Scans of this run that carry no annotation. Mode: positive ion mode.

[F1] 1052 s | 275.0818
[90.027:2] [91.046:2]
[92.059:1] [99.076:2]
[102.037:7] [103.079:1]
[105.066:2] [115.081:1]
[116.050:1] [119.086:2]
[121.107:2] [128.078:4]
[129.054:10] [130.067:4]
[133.045:2] [146.028:4]
[155.099:2] [156.042:1]
[161.043:2] [179.150:2]
[220.074:1] [275.083:100]

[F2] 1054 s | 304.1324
[91.052:6] [95.086:2]
[105.084:2] [115.054:25]
[116.056:3] [117.069:13]
[118.088:1] [121.102:1]
[123.107:2] [130.085:2]
[142.058:1] [143.072:10]
[265.059:1] [267.194:4]
[268.195:3] [274.081:1]
[275.881:1] [278.069:1]
[286.091:2] [287.214:2]
[302.272:1] [304.134:100]

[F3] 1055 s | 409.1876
[107.056:3] [129.063:3]
[134.105:3] [153.140:3]
[159.078:3] [167.059:3]
[185.070:5] [266.128:100]
[267.132:5] [268.146:6]
[277.217:3] [294.121:36]
[295.118:4] [296.120:4]
[330.074:3] [337.245:11]
[354.272:11] [355.283:10]
[372.288:18] [373.284:10]
[407.233:4] [409.192:6]

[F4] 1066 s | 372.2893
[105.069:30] [106.075:19]
[107.089:10] [109.094:9]
[117.063:12] [119.086:13]
[120.082:9] [268.170:10]
[275.191:14] [295.219:9]
[298.092:12] [303.222:15]
[311.202:10] [327.258:10]
[337.239:54] [338.249:21]
[353.247:22] [354.266:47]
[355.268:100] [356.260:22]
[370.306:11] [372.289:65]

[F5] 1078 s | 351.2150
[91.044:2] [95.054:3]
[100.083:3] [107.074:2]
[110.065:2] [117.049:2]
[121.103:2] [130.069:2]
[174.089:2] [279.224:2]
[283.108:2] [287.198:3]
[295.090:2] [301.099:3]
[306.175:2] [309.156:3]
[311.211:2] [322.076:2]
[334.264:2] [335.179:2]
[349.167:3] [351.212:100]

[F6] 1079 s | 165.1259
[103.058:56] [105.066:100]
[107.097:6] [117.031:20]

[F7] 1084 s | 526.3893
[95.081:8] [101.062:6]
[105.068:4] [109.107:10]
[119.088:5] [265.083:7]
[315.250:7] [327.202:59]
[328.203:8] [337.252:6]
[355.261:100] [356.266:20]
[357.270:5] [373.269:14]
[380.327:6] [471.319:6]
[473.294:16] [491.365:11]
[509.369:56] [510.370:12]
[511.371:5] [523.292:5]

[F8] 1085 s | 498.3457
[105.068:8] [107.087:3]
[119.080:9] [182.032:2]
[239.188:3] [259.160:2]
[283.166:7] [290.227:2]
[337.247:2] [355.259:100]
[356.137:6] [356.267:27]
[357.278:5] [373.273:13]
[374.283:7] [398.346:3]
[427.318:6] [444.345:2]
[445.334:4] [463.372:6]
[495.312:3] [496.326:3]

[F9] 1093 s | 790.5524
[95.082:10] [109.105:10]
[278.098:11] [280.189:10]
[283.158:15] [301.133:14]
[333.077:12] [351.224:10]
[355.259:11] [383.122:10]
[390.144:10] [404.296:10]
[445.329:21] [446.249:11]
[465.336:17] [482.250:11]
[514.348:15] [674.280:10]
[731.192:12] [755.185:13]
[773.515:31] [790.553:100]

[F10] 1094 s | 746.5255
[109.100:8] [117.085:10]
[323.254:9] [407.249:8]
[460.341:7] [509.364:7]
[613.133:9] [626.117:7]
[627.157:11] [630.180:9]
[654.138:8] [663.203:7]
[690.142:8] [717.259:10]
[729.510:15] [731.204:10]
[731.509:13] [732.232:9]
[732.499:9] [744.233:8]
[744.498:12] [746.522:100]

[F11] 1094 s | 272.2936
[109.099:15] [110.100:9]
[114.096:9] [116.048:7]
[128.066:9] [131.111:3]
[143.065:12] [172.940:6]
[178.810:9] [255.099:8]
[256.138:8] [272.293:100]

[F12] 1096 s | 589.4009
[101.057:3] [105.061:5]
[107.087:5] [142.065:3]
[149.129:3] [308.122:3]
[323.248:7] [333.194:4]
[371.206:5] [373.267:4]
[387.256:4] [389.262:6]
[392.115:4] [525.178:5]
[551.410:5] [556.409:4]
[557.295:4] [571.382:22]
[572.396:8] [586.352:4]
[587.283:4] [589.402:100]

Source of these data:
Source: Bacteria (unidentified marine isolate)
Mass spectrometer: micrOTOF-Q II
Run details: material: bacterial culture extract; extract: ethyl acetate; insecticidal activity class: C; method: C18 reverse phase, ESI positive, micrOTOF-Q II; medium: A1 liquid medium
Data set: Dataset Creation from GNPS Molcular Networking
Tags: Marine, Bacteria
